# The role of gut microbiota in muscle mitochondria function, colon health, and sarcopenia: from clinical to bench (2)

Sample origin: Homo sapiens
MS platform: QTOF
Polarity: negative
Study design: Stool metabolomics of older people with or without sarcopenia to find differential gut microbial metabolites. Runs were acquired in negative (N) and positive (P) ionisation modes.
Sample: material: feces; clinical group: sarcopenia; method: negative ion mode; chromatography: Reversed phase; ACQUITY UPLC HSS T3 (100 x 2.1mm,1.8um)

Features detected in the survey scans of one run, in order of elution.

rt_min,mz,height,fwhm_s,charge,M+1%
1.87,225.087,6.8e2,4,-,-
1.87,231.135,3.1e2,3,-,-
1.88,175.062,8.5e2,6,-,-
1.89,553.225,7.1e2,9,-,-
1.89,173.082,6.5e2,4,-,-
1.89,201.124,4.3e2,3,-,-
1.89,187.109,4.2e2,3,-,-
1.89,254.950,2.8e2,3,-,-
1.89,260.023,6.8e2,8,-,-
1.89,181.839,3.2e2,11,-,-
1.90,59.015,4.2e2,28,-,-
1.90,124.891,3.5e2,16,-,-
1.90,259.129,2.9e2,3,-,-
1.90,593.230,2.6e2,3,-,-
1.91,201.835,3.2e2,6,-,-
1.92,595.141,4.6e2,2,-,-
1.92,393.893,3.1e2,16,-,-
1.94,201.889,8.4e2,28,-,-
1.95,243.897,8.2e2,26,-,-
1.95,145.862,5.1e2,61,-,-
1.95,227.930,3.6e2,5,-,-
1.96,165.913,1.1e3,6,-,-
1.96,203.887,7.1e2,13,-,-
1.96,245.896,5.2e2,16,-,-
1.96,167.909,3.3e2,10,-,-
1.96,358.976,2.9e2,6,-,-
1.96,167.882,2.9e2,7,-,-
1.97,130.944,4.6e2,58,-,-
1.97,267.941,4.0e2,9,-,-
1.97,151.887,3.0e2,7,-,-
1.97,119.036,2.9e2,3,-,-
1.98,121.923,4.0e2,5,-,-
1.98,115.040,2.8e2,4,-,-
1.99,358.079,4.8e2,10,-,-
1.99,197.766,3.9e2,4,-,-
1.99,313.128,3.3e2,3,-,-
2.00,180.067,6.4e2,6,-,-
2.00,232.028,5.1e2,5,-,-
2.01,229.155,3.9e2,3,-,-
2.03,113.025,9.0e2,4,-,-
2.03,257.897,7.0e2,3,-,-
2.03,158.082,5.9e2,3,-,-
2.03,231.977,3.7e2,2,-,-
2.03,180.831,2.8e2,5,-,-
2.04,293.873,1.0e3,4,-,-
2.04,291.876,9.7e2,3,-,-
2.04,144.045,4.8e2,6,-,-
2.04,244.130,4.7e2,3,-,-
2.04,295.870,4.3e2,3,-,-
2.04,250.983,4.2e2,4,-,-
2.04,193.816,3.8e2,33,-,-
2.04,216.012,4.4e2,2,-,-
2.05,124.891,3.4e2,8,-,-
2.06,297.084,4.1e2,2,-,-
2.06,259.130,4.1e2,4,-,-
2.07,238.072,3.3e2,3,-,-
2.07,186.883,2.7e2,4,-,-
2.08,122.894,1.1e3,106,-,-
2.08,570.251,9.8e2,3,-,-
2.08,192.066,6.3e2,5,-,-
2.08,385.172,5.6e2,5,-,-
2.09,222.830,7.8e2,107,-,-
2.09,206.996,6.2e2,6,-,-
2.09,359.156,7.0e2,2,-,-
2.09,543.242,3.6e2,4,-,-
2.10,161.082,4.5e2,5,-,-
2.10,243.087,3.9e2,3,-,-
2.10,121.923,3.5e2,3,-,-
2.11,223.847,7.2e2,28,-,-
2.11,195.933,4.1e2,30,-,-
2.12,511.214,5.2e2,2,-,-
2.12,167.909,3.2e2,2,-,-
2.13,981.016,4.0e2,43,-,-
2.13,186.857,2.7e2,4,-,-
2.14,245.896,4.0e2,4,-,-
2.14,198.907,3.6e2,14,-,-
2.14,115.040,2.5e2,6,-,-
2.15,203.056,4.0e2,4,-,-
2.15,181.838,3.5e2,9,-,-
2.15,180.831,2.8e2,4,-,-
2.15,167.882,2.7e2,5,-,-
2.15,137.024,2.7e2,3,-,-
2.16,193.053,3.2e2,3,-,-
2.16,149.918,2.5e2,7,-,-
2.17,117.056,8.8e2,5,-,-
2.19,513.230,1.0e3,3,-,-
2.19,1015.393,4.0e2,3,-,-
2.19,167.909,3.1e2,3,-,-
2.19,507.194,6.4e2,4,2,52
2.19,199.097,4.4e2,3,-,-
2.19,713.308,3.2e2,2,-,-
2.19,254.949,3.0e2,8,-,-
2.20,116.072,1.1e3,3,-,-
2.20,187.861,7.0e2,64,-,-
2.21,168.887,1.0e3,73,-,-
2.21,302.136,4.4e2,6,-,-
2.21,189.858,4.3e2,35,-,-
2.21,486.219,3.8e2,8,-,-
2.21,119.037,3.1e2,4,-,-
2.22,189.077,5.9e2,3,-,-
2.22,214.880,3.9e2,12,-,-
2.23,253.120,8.1e2,2,-,-
2.23,186.023,4.4e2,3,-,-
2.23,513.151,3.5e2,7,-,-
2.23,203.833,3.1e2,8,-,-
2.24,142.033,4.6e2,5,-,-
2.24,661.208,3.0e2,2,-,-
2.25,113.025,4.8e2,4,-,-
2.25,208.065,3.4e2,3,-,-
2.25,983.988,2.5e2,4,-,-
2.27,364.871,1.1e3,3,-,-
2.27,251.031,1.0e3,4,-,-
2.27,366.870,9.8e2,3,-,-
2.27,135.046,9.8e2,3,-,-
2.27,132.046,9.3e2,3,-,-
2.27,222.040,8.5e2,4,-,-
2.27,176.035,6.9e2,5,-,-
2.27,285.036,6.7e2,3,-,-
2.27,117.020,6.1e2,25,-,-
2.27,366.885,5.8e2,3,-,-
2.27,320.009,4.7e2,2,-,-
2.27,204.030,4.3e2,2,-,-
2.27,131.037,3.9e2,3,-,-
2.28,368.881,5.4e2,3,-,-
2.28,325.995,4.3e2,3,-,-
2.28,285.946,2.8e2,2,-,-
2.28,291.023,4.0e2,3,-,-
2.28,158.082,3.0e2,2,-,-
2.29,115.041,3.1e2,6,-,-
2.31,254.066,5.5e2,3,-,-
2.32,184.062,1.0e3,3,-,-
2.32,184.884,4.1e2,37,-,-
2.33,656.287,3.5e2,2,-,-
2.33,137.024,7.7e2,5,-,-
2.34,301.132,6.0e2,3,-,-
2.34,427.993,4.7e2,3,-,-
2.35,216.124,1.1e3,2,-,-
2.35,425.997,3.6e2,2,-,-
2.36,308.077,4.3e2,3,-,-
2.36,310.140,4.1e2,3,-,-
2.36,207.107,3.7e2,2,-,-
2.38,345.111,7.3e2,2,-,-
2.38,640.292,5.8e2,2,-,-
2.38,117.056,5.8e2,4,-,-
2.38,198.907,3.5e2,7,-,-
2.38,203.832,2.8e2,3,-,-
2.39,115.041,3.1e2,8,-,-
2.41,153.019,1.1e3,4,-,-
2.41,83.051,8.9e2,3,-,-
2.41,109.030,6.0e2,6,-,-
2.41,107.015,4.7e2,3,-,-
2.41,305.892,4.7e2,3,-,-
2.41,229.155,4.6e2,3,-,-
2.41,167.033,3.9e2,2,-,-
2.42,269.914,8.4e2,7,-,-
2.42,255.936,4.6e2,22,-,-
2.42,145.862,3.7e2,11,-,-
2.42,955.967,3.4e2,9,-,-
2.42,85.066,2.8e2,6,-,-
2.43,257.931,3.4e2,8,-,-
2.44,189.077,4.3e2,3,-,-
2.45,129.056,8.6e2,31,-,-
2.48,343.116,1.1e3,3,-,-
2.48,192.031,4.5e2,11,-,-
2.48,379.092,4.5e2,2,-,-
2.48,99.045,3.9e2,2,-,-
2.48,158.082,3.8e2,6,-,-
2.48,247.109,3.6e2,3,-,-
2.48,245.894,4.0e2,18,-,-
2.48,124.891,3.4e2,11,-,-
2.48,220.847,3.4e2,7,-,-
2.48,119.948,3.2e2,5,-,-
2.49,668.288,1.1e3,5,1,30
2.49,179.057,6.5e2,3,-,-
2.49,186.856,3.6e2,14,-,-
2.50,181.839,4.5e2,30,-,-
2.51,683.299,7.8e2,4,-,-
2.51,227.904,3.0e2,8,-,-
2.53,318.109,7.0e2,3,-,-
2.53,144.045,1.1e3,5,-,-
2.53,188.035,8.0e2,4,-,-
2.53,393.894,2.6e2,6,-,-
2.54,137.025,3.7e2,3,-,-
2.54,983.991,2.8e2,5,-,-
2.55,327.859,1.0e3,3,-,-
2.55,293.896,9.0e2,3,-,-
2.55,119.037,2.6e2,7,-,-
2.56,165.020,1.1e3,3,-,-
2.56,93.035,8.5e2,3,-,-
2.56,122.035,6.3e2,3,-,-
2.57,174.020,6.0e2,15,-,-
2.58,521.202,8.5e2,8,1,40
2.60,324.022,3.6e2,2,-,-
2.61,189.077,1.0e3,3,-,-
2.62,243.171,4.2e2,2,-,-
2.62,119.947,3.6e2,7,-,-
2.62,185.876,3.5e2,5,-,-
2.62,97.961,3.2e2,13,-,-
2.63,514.891,2.5e2,3,-,-
2.65,214.880,3.7e2,14,-,-
2.67,210.900,3.8e2,27,-,-
2.67,245.895,3.3e2,14,-,-
2.68,272.060,1.0e3,3,-,-
2.68,161.083,3.7e2,2,-,-
2.68,233.102,3.1e2,3,-,-
2.69,124.891,2.8e2,5,-,-
2.69,955.969,2.5e2,4,-,-
2.70,284.125,4.7e2,3,-,-
2.70,317.928,4.2e2,2,-,-
2.70,1036.991,2.6e2,11,-,-
2.71,232.975,3.8e2,58,-,-
2.71,97.961,3.5e2,4,-,-
2.72,169.077,6.0e2,4,-,-
2.73,145.051,4.1e2,2,-,-
2.73,252.124,3.2e2,2,-,-
2.73,223.846,7.3e2,37,-,-
2.73,220.846,2.9e2,10,-,-
2.74,145.862,3.7e2,29,-,-
2.75,203.092,3.7e2,7,-,-
2.76,187.098,5.1e2,34,-,-
2.76,264.086,4.8e2,4,-,-
2.76,263.032,4.1e2,3,-,-
2.77,266.103,8.7e2,3,-,-
2.77,243.171,7.6e2,3,-,-
2.77,219.124,8.0e2,4,-,-
2.77,195.140,4.0e2,2,-,-
2.77,955.968,3.1e2,19,-,-
2.78,161.082,9.4e2,3,-,-
2.78,342.129,3.8e2,2,-,-
2.79,95.051,8.0e2,3,-,-
2.79,151.040,7.6e2,3,-,-
2.79,345.885,6.2e2,2,-,-
2.79,363.107,5.0e2,2,-,-
2.79,365.936,3.7e2,3,-,-
2.81,468.208,6.4e2,3,-,-
2.82,199.098,6.6e2,4,-,-
2.82,189.858,5.0e2,20,-,-
2.82,184.884,4.5e2,31,-,-
2.82,236.056,4.2e2,2,-,-
2.83,101.061,8.1e2,3,-,-
2.83,180.830,2.8e2,7,-,-
2.85,138.056,8.7e2,3,-,-
2.85,165.020,4.9e2,17,-,-
2.86,146.025,5.0e2,4,-,-
2.86,293.150,4.4e2,2,-,-
2.87,190.014,7.2e2,4,-,-
2.87,380.064,6.9e2,3,-,-
2.87,381.157,3.0e2,2,-,-
2.87,161.061,6.6e2,3,-,-
2.87,214.880,3.6e2,4,-,-
2.87,255.936,2.8e2,4,-,-
2.88,225.076,8.7e2,3,-,-
2.89,220.847,3.7e2,21,-,-
2.90,504.176,5.3e2,3,-,-
2.90,166.865,3.0e2,5,-,-
2.92,609.250,4.4e2,4,-,-
2.92,393.893,3.7e2,63,-,-
2.92,130.943,3.2e2,17,-,-
2.92,261.088,5.2e2,8,-,-
2.92,124.891,2.8e2,2,-,-
2.93,215.083,5.5e2,3,-,-
2.94,363.940,2.6e2,3,-,-
2.94,186.883,2.6e2,6,-,-
2.95,177.845,8.7e2,37,-,-
2.96,211.061,9.0e2,3,-,-
2.96,206.046,6.7e2,3,-,-
2.96,313.071,5.9e2,5,-,-
2.97,359.077,6.0e2,6,-,-
2.97,269.081,5.5e2,4,-,-
2.97,241.108,3.7e2,2,-,-
2.97,119.948,3.3e2,4,-,-
2.97,178.951,2.6e2,4,-,-
2.98,267.066,4.9e2,5,-,-
2.99,165.056,4.8e2,2,-,-
2.99,210.900,3.0e2,3,-,-
3.00,184.882,3.2e2,4,-,-
3.01,243.172,5.1e2,3,-,-
3.01,291.936,4.4e2,2,-,-
3.01,981.015,3.6e2,21,-,-
3.02,130.088,5.8e2,2,-,-
3.02,683.255,3.0e2,2,-,-
3.02,265.084,6.4e2,3,-,-
3.02,325.957,4.3e2,2,-,-
3.02,299.862,4.2e2,2,-,-
3.02,408.177,4.0e2,3,-,-
3.02,157.087,2.4e2,4,-,-
3.03,268.059,1.1e3,3,-,-
3.03,303.032,1.1e3,3,-,-
3.03,244.028,7.4e2,4,-,-
3.03,160.040,4.3e2,2,-,-
3.03,297.865,3.9e2,3,-,-
3.04,241.041,7.0e2,3,-,-
3.04,82.071,5.3e2,3,-,-
3.04,367.171,4.3e2,2,-,-
3.05,203.093,4.9e2,2,-,-
3.06,345.886,5.9e2,3,-,-
3.06,226.035,5.0e2,2,-,-
3.06,329.196,3.4e2,4,-,-
3.06,267.067,3.0e2,5,-,-
3.07,339.876,1.2e3,3,-,-
3.07,121.029,1.1e3,4,-,-
3.07,363.118,7.9e2,3,-,-
3.07,107.051,7.5e2,5,-,-
3.07,501.269,5.4e2,2,-,-
3.07,259.118,4.8e2,2,-,-
3.07,303.900,3.6e2,5,-,-
3.07,97.961,3.3e2,27,-,-
3.08,245.034,8.3e2,3,-,-
3.08,248.009,3.2e2,3,-,-
3.08,185.108,3.0e2,2,-,-
3.08,243.124,3.0e2,8,-,-
3.09,273.124,1.1e3,3,-,-
3.09,169.049,5.4e2,2,-,-
3.09,97.066,4.6e2,2,-,-
3.09,209.045,3.9e2,2,-,-
3.11,151.040,1.0e3,3,-,-
3.11,217.851,3.7e2,5,-,-
3.11,184.881,3.2e2,3,-,-
3.12,279.054,6.1e2,3,-,-
3.12,233.893,5.9e2,3,-,-
3.12,255.936,8.0e2,3,-,-
3.12,257.932,5.3e2,3,-,-
3.12,311.881,4.5e2,2,-,-
3.13,175.098,8.0e2,3,-,-
3.13,187.098,4.5e2,14,-,-
3.14,317.116,4.8e2,2,-,-
3.14,210.900,2.6e2,4,-,-
3.15,111.082,3.8e2,2,-,-
3.15,245.894,3.6e2,7,-,-
3.16,303.899,3.9e2,7,-,-
3.17,722.294,3.9e2,4,-,-
3.18,585.287,9.2e2,4,-,-
3.18,170.884,6.5e2,99,-,-
3.18,189.858,3.5e2,29,-,-
3.18,291.989,3.4e2,10,-,-
3.21,220.061,6.2e2,6,-,-
3.21,243.124,2.6e2,4,-,-
3.22,165.020,4.6e2,14,-,-
3.22,361.092,3.8e2,2,-,-
3.23,236.056,8.2e2,3,-,-
3.23,330.145,4.0e2,2,-,-
3.24,281.041,5.3e2,4,-,-
3.24,405.119,5.0e2,2,-,-
3.24,193.051,4.2e2,2,-,-
3.24,256.821,2.8e2,5,-,-
3.25,412.032,8.9e2,3,-,-
3.25,450.006,8.1e2,2,-,-
3.25,343.129,5.9e2,2,-,-
3.25,367.173,4.7e2,3,-,-
3.25,370.147,4.6e2,2,-,-
3.25,234.079,2.9e2,2,-,-
3.26,157.863,2.7e2,7,-,-
3.27,333.134,3.0e2,2,-,-
3.28,203.092,6.3e2,4,-,-
3.28,227.129,5.6e2,4,-,-
3.29,254.949,3.6e2,8,-,-
3.29,135.045,3.1e2,5,-,-
3.30,192.958,8.0e2,49,-,-
3.31,215.093,3.7e2,4,-,-
3.31,269.914,3.6e2,30,-,-
3.31,194.955,2.9e2,5,-,-
3.31,521.235,1.1e3,5,1,30
3.31,269.102,8.0e2,3,-,-
3.31,1036.989,2.6e2,4,-,-
3.32,443.976,5.9e2,3,-,-
3.32,514.891,3.4e2,5,-,-
3.32,173.081,3.3e2,2,-,-
3.32,363.940,2.9e2,12,-,-
3.33,317.115,8.8e2,3,-,-
3.33,441.980,7.7e2,3,-,-
3.33,137.025,4.9e2,4,-,-
3.33,380.157,4.1e2,2,-,-
3.34,159.066,1.1e3,4,-,-
3.35,343.114,8.2e2,2,-,-
3.35,316.095,7.0e2,3,-,-
3.35,325.103,6.0e2,3,-,-
3.35,307.085,4.8e2,2,-,-
3.35,301.165,3.9e2,2,-,-
3.35,222.080,3.6e2,2,-,-
3.36,311.881,7.0e2,3,-,-
3.36,131.071,7.3e2,8,-,-
3.36,313.878,6.7e2,2,-,-
3.36,93.035,4.4e2,2,-,-
3.37,257.129,8.9e2,3,-,-
3.37,277.155,4.4e2,3,-,-
3.38,172.098,4.0e2,4,-,-
3.39,209.082,1.0e3,2,-,-
3.39,203.129,6.6e2,3,-,-
3.39,97.960,3.3e2,13,-,-
3.40,199.097,7.1e2,5,-,-
3.42,194.956,3.2e2,16,-,-
3.45,207.077,6.4e2,2,-,-
3.45,217.850,3.3e2,3,-,-
3.46,230.140,3.8e2,2,-,-
3.46,201.025,3.2e2,9,-,-
3.46,184.884,5.2e2,32,-,-
3.47,257.139,3.6e2,4,-,-
3.48,361.150,7.5e2,3,-,-
3.48,983.990,3.1e2,16,-,-
3.48,256.821,2.7e2,5,-,-
